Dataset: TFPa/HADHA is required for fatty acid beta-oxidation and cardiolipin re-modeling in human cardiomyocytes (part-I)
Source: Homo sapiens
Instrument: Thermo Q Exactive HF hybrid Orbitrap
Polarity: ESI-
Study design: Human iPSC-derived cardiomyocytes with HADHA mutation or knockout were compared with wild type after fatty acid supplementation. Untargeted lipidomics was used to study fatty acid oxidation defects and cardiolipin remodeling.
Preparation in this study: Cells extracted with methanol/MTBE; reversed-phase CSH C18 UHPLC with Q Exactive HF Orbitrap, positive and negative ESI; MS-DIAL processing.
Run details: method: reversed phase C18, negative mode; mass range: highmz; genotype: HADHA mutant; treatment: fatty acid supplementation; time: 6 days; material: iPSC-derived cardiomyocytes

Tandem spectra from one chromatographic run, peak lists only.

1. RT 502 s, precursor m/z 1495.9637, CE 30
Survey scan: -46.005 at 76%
78.9577=11
152.9949=33
232.2628=10
279.2328=100
281.2484=15
304.2596=26
321.7731=9
394.7386=10
711.5029=11
1056.1180=12

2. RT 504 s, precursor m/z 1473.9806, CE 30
78.9577=33
96.9682=4
152.9949=43
279.2331=100
281.2485=18
303.2323=9
304.2411=7
305.2487=3
415.2262=15
433.2359=7
695.4567=4
697.4815=7
719.4636=8
721.4784=5

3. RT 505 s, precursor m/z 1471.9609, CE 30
74.0484=3
138.9198=3
152.9948=23
253.9901=4
279.2013=5
279.2334=100
281.2482=20
304.2614=17
415.2237=6
712.6145=5
855.4570=5
1233.2124=4

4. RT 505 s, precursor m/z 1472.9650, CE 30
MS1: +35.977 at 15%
78.9576=9
152.9948=23
279.2325=100
280.2366=31
281.2491=10
282.2569=4
304.2547=18
323.2850=4
415.2228=8
711.4812=5
1441.9551=4
1442.5941=5
1472.9513=19

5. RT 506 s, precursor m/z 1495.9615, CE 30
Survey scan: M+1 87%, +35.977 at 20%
135.8238=12
152.9950=53
167.8381=11
216.9792=9
279.2331=100
281.2461=13
304.2304=35
647.4730=12
682.1272=11
711.4814=15
732.0090=11
774.7188=13
801.3248=12
1093.4967=12
1495.9491=20

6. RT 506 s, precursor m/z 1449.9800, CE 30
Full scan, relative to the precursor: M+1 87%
78.9578=26
96.9684=3
152.9949=36
279.2330=100
281.2486=20
415.2257=17
417.2402=2
433.2360=7
695.4661=12
697.4821=12
1449.9791=8

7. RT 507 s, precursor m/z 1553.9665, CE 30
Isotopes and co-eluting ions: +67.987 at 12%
76.9230=21
140.4263=21
146.2448=19
157.9731=19
232.5794=21
249.6826=21
279.2323=33
304.2407=100
711.5306=25
991.1096=23

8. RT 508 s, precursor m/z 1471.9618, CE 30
78.9577=11
152.9950=22
254.9443=4
279.2330=100
281.2486=23
304.2330=3
310.9706=3
415.2270=11
853.4465=6
855.4646=6
1471.9641=13

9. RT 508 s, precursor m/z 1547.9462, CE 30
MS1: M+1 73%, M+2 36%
104.7328=31
279.2341=32
288.9216=48
304.2633=100
344.9475=53
475.5988=33
631.8670=32
661.7264=32
678.2949=29
711.4684=36
738.7226=37
1182.4769=32
1357.9388=34

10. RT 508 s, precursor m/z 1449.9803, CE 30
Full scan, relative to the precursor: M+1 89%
78.9577=27
96.9683=3
152.9949=37
279.2330=100
281.2486=20
415.2259=13
433.2357=5
695.4656=8
697.4841=8
1449.9850=5

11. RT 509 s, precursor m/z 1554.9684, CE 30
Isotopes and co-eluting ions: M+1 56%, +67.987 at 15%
79.7638=27
116.2681=30
148.7698=24
152.9958=25
167.8721=27
219.6805=33
224.4549=29
241.3777=23
279.2325=100
304.2353=74
304.2689=33
1049.8895=28

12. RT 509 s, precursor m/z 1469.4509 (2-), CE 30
75.8239=15
152.9941=16
198.5866=15
243.5091=19
279.2328=100
281.2493=34
304.2273=31
304.2637=35
711.5200=22
841.8496=18
866.9683=17
1776.8914=18
2088.7744=20

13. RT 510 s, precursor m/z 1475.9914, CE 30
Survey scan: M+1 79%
78.0869=2
78.9577=37
96.9680=3
152.9948=52
200.1256=2
206.0127=2
279.2331=100
280.2369=4
281.2443=3
304.2552=12
307.2640=22
415.2269=21
433.2346=3
695.4583=12
711.4934=4
723.4953=12
807.0411=2
890.7784=2
1475.9733=12

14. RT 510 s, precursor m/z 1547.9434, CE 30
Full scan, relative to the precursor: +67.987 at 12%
173.3518=19
304.2610=100
326.9370=30
344.9465=31
436.9875=24
528.5894=23
677.1244=22
713.3448=30
1342.3519=24

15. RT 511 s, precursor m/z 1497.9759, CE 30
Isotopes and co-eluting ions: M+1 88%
78.9574=9
142.9549=8
152.9802=8
152.9946=26
194.0046=8
208.2267=8
226.0100=8
279.2327=100
304.2368=36
307.2638=12
711.5018=11
817.3063=9
1131.1799=10
1303.3129=11
1497.9613=34

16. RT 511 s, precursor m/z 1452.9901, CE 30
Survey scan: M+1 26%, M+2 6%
78.9577=48
96.9684=6
152.9949=59
153.9980=7
154.9991=4
279.2330=100
279.2682=3
280.2365=71
281.2450=31
282.2507=15
283.2539=4
304.2502=5
415.2257=11
416.2294=12
417.2337=6
433.2357=5
434.2414=5
696.4658=6
697.4764=6
698.4813=7
699.4905=7
1452.9929=14

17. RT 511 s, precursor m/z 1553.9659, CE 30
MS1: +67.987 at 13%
71.3912=16
79.3008=15
113.6568=17
115.7593=15
117.9644=15
122.1844=15
125.8057=14
152.9947=19
279.2336=100
281.2517=20
291.0291=17
304.2282=33
304.2665=37
313.8520=16
328.2353=16

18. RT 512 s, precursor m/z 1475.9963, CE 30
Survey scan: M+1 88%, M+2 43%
78.9577=29
96.9683=3
152.9948=36
279.2330=100
281.2481=5
304.2348=4
305.2490=6
307.2643=18
415.2257=13
433.2361=4
695.4673=5
723.4926=5

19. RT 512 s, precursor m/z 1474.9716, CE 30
78.9578=10
121.0306=7
152.9948=43
279.2328=100
280.2368=61
281.2439=37
282.2496=8
304.2603=19
468.5373=9
583.0491=7
713.8110=9
761.9958=7
1165.9777=8
1474.9651=26

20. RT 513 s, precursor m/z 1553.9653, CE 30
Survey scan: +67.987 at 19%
74.2922=23
74.2978=23
78.1439=25
122.0055=26
163.7896=23
279.2323=100
281.2528=28
284.8766=26
304.2325=61
304.2669=37
311.4088=24
323.0406=27
713.4523=26

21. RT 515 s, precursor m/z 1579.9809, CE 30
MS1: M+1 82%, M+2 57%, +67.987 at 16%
70.8577=20
165.5456=27
269.4660=26
279.2334=34
304.2368=100
480.1479=26
721.3735=24

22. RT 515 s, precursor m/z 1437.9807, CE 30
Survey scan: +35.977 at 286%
78.9581=33
152.9956=32
164.9327=17
279.2336=100
280.8151=19
304.2324=80
316.3637=21
397.2379=23
433.3987=21
475.9808=25
711.4543=36
1055.9001=20

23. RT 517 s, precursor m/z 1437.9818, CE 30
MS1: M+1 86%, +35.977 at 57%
78.9578=42
91.9465=9
152.9948=46
194.1898=8
267.2345=35
279.2330=100
281.2493=14
304.2342=35
304.2689=10
415.2291=11
711.5011=11
941.6517=10

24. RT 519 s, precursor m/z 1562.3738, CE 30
75.8947=31
89.9867=33
99.3942=39
109.9533=29
124.3206=34
275.2946=31
304.2301=100
332.9807=40
358.2769=34

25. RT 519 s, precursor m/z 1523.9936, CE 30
70.4643=10
103.8446=11
133.0098=10
136.3799=11
146.5374=11
151.4494=12
152.9950=44
216.4962=15
217.5869=12
279.2325=100
304.2313=40
432.2819=13
433.1214=12
453.5910=11
547.1765=12
711.5161=18
1037.4904=12

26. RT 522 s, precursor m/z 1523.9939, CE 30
75.0792=8
152.9946=21
154.1563=9
161.9639=9
227.5823=10
279.2336=100
281.2441=9
304.2597=37
574.0629=9
601.1165=11
604.0634=9
713.0253=12
1153.3907=10
1329.1626=10

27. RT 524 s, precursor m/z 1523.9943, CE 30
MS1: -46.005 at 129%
77.4602=11
122.8687=11
127.3434=14
140.6528=13
152.9945=24
207.2280=13
279.2329=100
304.2451=75
333.2893=12
528.5137=11
1360.2467=13

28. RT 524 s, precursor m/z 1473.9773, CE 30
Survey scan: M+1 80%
152.9950=30
253.7149=5
279.2330=100
281.2487=45
284.2669=6
304.2325=21
415.2255=6
511.1257=6
711.5226=9
1166.5771=6

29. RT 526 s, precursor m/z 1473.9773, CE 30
78.9577=35
152.9951=56
279.2329=100
280.2363=23
281.2487=79
282.2530=10
303.2332=4
304.2302=12
337.9263=2
415.2247=13
416.2280=4
417.2401=5
433.2418=3
495.0167=3
615.6740=3
697.4737=3
855.4592=4
856.4714=5
857.4566=4

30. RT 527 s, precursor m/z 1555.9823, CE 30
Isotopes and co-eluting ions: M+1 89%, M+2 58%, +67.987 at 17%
88.2022=18
90.7027=18
118.0269=17
118.2493=19
143.4751=22
220.7240=23
279.2318=74
281.2484=29
304.2488=100
711.5573=29
940.8718=20
1034.3357=23
1491.6982=21
